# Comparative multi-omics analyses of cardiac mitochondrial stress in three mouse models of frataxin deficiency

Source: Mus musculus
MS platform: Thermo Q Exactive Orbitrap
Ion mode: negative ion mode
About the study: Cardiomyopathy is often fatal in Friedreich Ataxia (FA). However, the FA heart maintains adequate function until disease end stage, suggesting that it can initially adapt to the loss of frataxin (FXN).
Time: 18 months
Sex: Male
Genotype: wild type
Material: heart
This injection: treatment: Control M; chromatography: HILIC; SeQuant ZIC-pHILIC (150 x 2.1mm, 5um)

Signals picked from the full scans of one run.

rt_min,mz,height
11.12,131.082,9.9e5
11.12,77.016,2.4e5
11.12,299.037,2.2e5
11.14,346.055,6.1e7
11.16,445.981,1.7e5
11.20,286.060,1.2e6
11.20,428.058,2.0e5
11.20,633.123,1.6e5
11.22,151.015,6.8e5
11.22,529.121,2.3e5
11.22,113.055,1.9e5
11.24,242.080,1.6e6
11.24,168.043,8.3e5
11.24,130.087,4.2e5
11.26,89.024,6.5e6
11.26,653.139,1.8e6
11.26,133.052,3.6e5
11.26,122.025,3.3e5
11.26,377.113,2.9e5
11.28,88.004,1.1e6
11.30,155.002,2.5e5
11.32,306.076,2.2e7
11.32,149.994,3.5e6
11.36,613.159,4.9e5
11.42,328.058,3.3e5
11.42,431.091,2.1e5
11.44,195.051,1.7e6
11.44,175.025,9.1e5
11.44,324.093,7.4e5
11.44,131.035,3.9e5
11.44,155.001,2.6e5
11.46,130.087,4.0e5
11.48,146.039,7.5e5
11.48,146.051,6.8e5
11.48,168.027,1.9e5
11.48,493.109,1.7e5
11.50,304.078,2.2e5
11.50,293.099,2.0e5
11.52,146.046,1.3e8
11.52,102.056,3.2e6
11.52,147.043,5.1e5
11.52,101.024,4.9e5
11.54,128.035,1.4e7
11.54,196.028,5.6e5
11.54,132.030,3.4e5
11.54,308.098,3.1e5
11.56,286.060,3.4e6
11.56,315.081,1.2e6
11.56,145.998,3.3e5
11.56,166.018,2.3e5
11.56,337.063,2.3e5
11.58,88.004,1.1e6
11.58,146.093,2.9e5
11.58,331.046,2.0e5
11.58,245.971,1.9e5
11.60,87.009,5.4e5
11.60,229.083,3.2e5
11.60,155.001,2.5e5
11.60,682.127,2.0e5
11.62,272.054,4.2e5
11.62,115.003,2.6e5
11.62,160.061,1.6e5
11.64,252.055,1.8e5
11.64,766.106,1.7e5
11.66,382.550,9.7e5
11.66,301.065,4.6e5
11.66,132.024,3.0e5
11.68,121.029,7.9e5
11.68,547.121,3.2e5
11.68,132.023,1.7e5
11.68,132.070,1.7e5
11.70,165.019,1.2e6
11.70,267.072,1.6e5
11.72,620.136,2.2e5
11.74,89.024,6.1e6
11.74,133.033,2.9e6
11.74,88.040,1.3e6
11.74,101.024,6.4e5
11.74,114.019,6.3e5
11.74,126.031,3.4e5
11.74,253.050,2.2e5
11.74,231.955,1.6e5
11.76,132.030,6.3e7
11.76,115.004,7.9e5
11.76,231.062,1.7e5
11.78,287.049,1.3e6
11.78,442.069,1.6e5
11.81,131.991,1.8e5
11.85,149.994,3.8e6
11.85,109.004,2.5e6
11.85,151.015,1.1e6
11.85,155.002,2.7e5
11.87,116.035,5.7e5
11.87,188.056,2.2e5
11.89,161.045,3.0e5
11.93,179.056,1.8e6
11.93,75.009,8.0e5
11.93,112.999,4.0e5
11.93,225.061,2.6e5
11.93,215.033,2.4e5
11.93,204.051,1.9e5
11.95,89.024,5.8e6
11.95,88.004,1.2e6
11.95,304.044,6.7e5
11.97,239.077,2.7e6
11.97,78.959,2.5e5
11.99,365.001,3.1e5
11.99,402.986,2.6e5
11.99,253.009,2.5e5
12.04,343.020,1.4e7
12.04,270.932,9.1e5
12.04,175.024,2.7e5
12.04,537.015,2.3e5
12.04,221.024,2.0e5
12.06,171.006,2.9e7
12.06,515.033,8.6e5
12.06,312.025,2.7e5
12.08,140.012,2.7e6
12.08,229.012,6.0e5
12.08,78.959,4.0e5
12.08,401.025,3.4e5
12.10,88.040,6.2e5
12.10,171.014,2.2e5
12.10,171.000,1.8e5
12.12,89.024,5.1e6
12.12,131.035,4.3e5
12.14,346.054,1.4e6
12.14,558.063,6.4e5
12.16,89.024,5.1e6
12.16,130.051,3.6e5
12.18,114.019,3.5e5
12.20,174.040,7.4e6
12.20,363.033,9.1e5
12.20,381.044,4.9e5
12.20,495.042,3.3e5
12.22,382.041,1.9e5
12.22,156.030,1.8e5
12.27,323.028,1.1e6
12.27,192.018,2.1e5
12.29,210.028,2.1e6
12.29,303.032,3.9e5
12.31,89.024,5.0e6
12.33,255.075,7.0e5
12.35,426.022,3.6e6
12.37,191.020,3.2e6
12.37,147.030,2.9e6
12.37,151.015,1.0e6
12.37,209.030,9.9e5
12.37,87.009,6.4e5
12.37,401.057,4.7e5
12.37,218.030,1.7e5
12.39,129.019,2.2e6
12.39,243.027,9.8e5
12.39,101.024,6.4e5
12.39,383.046,3.4e5
12.39,155.002,2.6e5
12.39,419.068,2.4e5
12.41,239.034,6.3e5
12.41,316.034,2.3e5
12.43,606.074,1.5e6
12.43,302.533,2.4e5
12.46,333.059,2.6e5
12.48,96.969,1.5e6
12.48,445.053,5.6e5
12.50,89.024,5.0e6
12.52,224.023,1.2e6
12.52,347.039,9.5e5
12.52,298.024,5.5e5
12.52,288.996,3.8e5
12.52,307.007,3.2e5
12.52,341.004,1.9e5
12.54,96.969,1.8e7
12.54,78.959,1.1e6
12.54,268.983,3.9e5
12.54,523.998,2.1e5
12.56,75.009,8.0e5
12.56,117.015,5.3e5
12.56,122.025,3.8e5
12.56,445.016,3.6e5
12.56,117.013,2.1e5
12.58,194.954,2.0e5
12.58,96.972,2.0e5
12.58,194.935,1.7e5
12.60,117.019,7.9e7
12.60,118.022,3.6e6
12.60,73.029,2.1e6
12.60,99.009,1.2e6
12.60,326.988,2.3e5
12.62,96.969,3.5e7
12.62,194.946,3.5e7
12.62,176.936,1.2e7
12.62,292.923,9.4e6
12.62,78.959,2.4e6
12.62,134.047,1.6e6
12.62,214.996,1.1e6
12.62,88.004,1.0e6
12.62,512.822,8.6e5
12.62,229.012,2.9e5
12.62,174.947,2.5e5
12.62,586.853,2.5e5
12.62,156.990,1.9e5
12.64,390.900,1.3e6
12.64,414.845,6.1e5
12.64,88.040,5.1e5
12.64,132.946,4.6e5
12.64,488.877,4.5e5
12.64,110.025,4.0e5
12.64,116.985,2.2e5
12.64,117.052,2.0e5
12.64,134.943,1.8e5
12.64,326.110,1.8e5
12.64,158.925,1.7e5
12.66,87.009,5.2e5
12.66,178.972,2.4e5
12.68,117.015,6.1e5
12.68,96.966,2.4e5
12.73,314.905,5.2e5
12.73,510.859,1.9e5
12.75,412.882,6.0e5
12.75,610.798,1.6e5
12.77,89.024,4.8e6
12.77,134.047,1.5e6
12.77,96.973,1.6e5
12.79,130.087,3.9e5
12.83,135.945,1.8e5
12.85,259.022,1.0e6
12.85,356.999,6.5e5
12.85,122.025,3.5e5
12.92,151.015,1.0e6
12.92,105.960,1.8e5
12.94,207.014,1.9e5
12.96,110.025,4.1e5
12.96,135.030,3.0e5
12.98,196.895,9.1e5
13.00,103.004,2.6e5
13.03,216.928,3.0e5
13.03,145.014,2.1e5
13.05,88.004,1.1e6
13.05,101.024,6.4e5
13.11,155.002,2.5e5
13.13,75.009,8.1e5
13.15,89.024,4.7e6
13.20,133.014,7.8e7
13.20,275.021,1.9e6
13.20,274.025,4.5e5
13.22,88.040,4.3e5
13.22,230.991,3.5e5
13.22,252.973,2.4e5
13.24,121.029,6.2e5
13.24,133.021,2.1e5
13.24,289.017,1.9e5
13.26,308.992,3.5e5
13.28,133.018,3.3e5
13.28,132.973,2.4e5
13.30,119.035,2.6e6
13.30,116.035,6.2e5
13.30,87.009,5.6e5
13.30,112.999,4.1e5
13.30,110.025,4.1e5
13.32,115.004,5.0e6
13.32,362.050,1.1e6
13.32,88.040,4.4e5
13.32,71.014,3.1e5
13.37,122.025,3.9e5
13.39,565.047,9.8e5
13.41,259.022,2.1e6
13.45,151.015,9.3e5
13.45,356.999,4.5e5
13.49,105.019,3.6e5
13.52,155.002,2.5e5
13.58,96.970,2.0e6
13.73,207.014,1.5e6
13.73,505.988,1.7e5
13.75,135.030,3.6e6
13.80,89.024,4.3e6
13.80,88.004,1.1e6
13.86,611.144,2.3e6
13.86,305.068,2.3e6
13.86,633.126,2.2e5
13.90,306.067,1.7e5
13.95,209.030,1.6e5
14.06,89.024,4.0e6
14.06,88.004,1.1e6
14.08,184.985,1.6e5
14.17,89.024,3.9e6
14.21,665.068,3.8e5
14.23,332.030,7.4e5
14.32,289.068,8.4e5
14.32,271.057,2.2e5
14.43,89.024,3.8e6
14.43,122.025,3.7e5
14.43,155.002,2.5e5
14.43,205.035,2.3e5
14.47,387.035,2.4e5
14.50,366.026,2.3e5
14.50,371.538,1.9e5
14.52,194.936,2.6e5
14.54,535.084,1.7e5
14.56,89.024,3.7e6
14.56,194.927,3.2e6
14.56,96.960,2.1e6
14.56,216.909,3.3e5
14.56,196.923,2.9e5
14.56,302.966,1.7e5
14.59,204.999,3.7e5
14.61,336.016,4.1e5
14.76,194.906,1.9e5
14.98,173.009,1.4e6
15.03,89.024,3.9e6
15.03,122.025,3.8e5
15.05,191.020,1.2e7
15.05,88.004,1.1e6
15.05,129.019,9.5e5
15.05,111.009,5.3e5
15.07,201.025,2.6e5
15.07,294.993,1.9e5
15.18,122.025,3.7e5
15.22,89.024,3.4e6
15.33,462.067,3.4e5
15.36,230.529,5.5e5
15.42,89.024,3.7e6
15.56,89.024,3.6e6
15.58,155.002,2.2e5
15.67,88.004,1.1e6
15.80,89.024,3.8e6
15.80,145.098,1.7e6
15.80,122.025,4.1e5
16.15,89.024,3.5e6
16.17,88.004,1.1e6
16.17,75.009,9.5e5
16.17,122.025,4.3e5
16.35,173.104,1.4e6
16.42,88.004,1.0e6
16.59,89.024,3.6e6
16.68,89.024,3.3e6
16.70,194.906,8.2e5
16.72,122.025,3.9e5
16.81,122.025,4.2e5
16.84,88.004,1.0e6
16.86,141.017,1.6e6
16.95,122.025,4.2e5
17.01,179.014,5.2e5
17.06,89.024,3.5e6
17.06,88.004,1.0e6
17.08,134.895,1.1e6
17.08,136.891,3.5e5
17.12,128.035,2.1e6
17.15,116.928,1.4e6
17.15,117.929,1.8e5
17.21,89.024,3.4e6
17.21,109.004,1.1e6
17.21,122.025,4.3e5
17.24,138.019,2.8e5
17.28,179.014,5.3e5
17.32,88.004,9.9e5
17.32,110.025,4.9e5
17.32,163.025,2.9e5
17.41,117.019,1.9e6
17.41,75.009,1.0e6
17.41,101.024,5.9e5
17.41,122.025,4.6e5
17.44,124.040,5.0e5
17.48,221.024,6.3e5
17.48,179.014,5.3e5
17.48,127.001,2.7e5
17.50,141.017,2.4e6
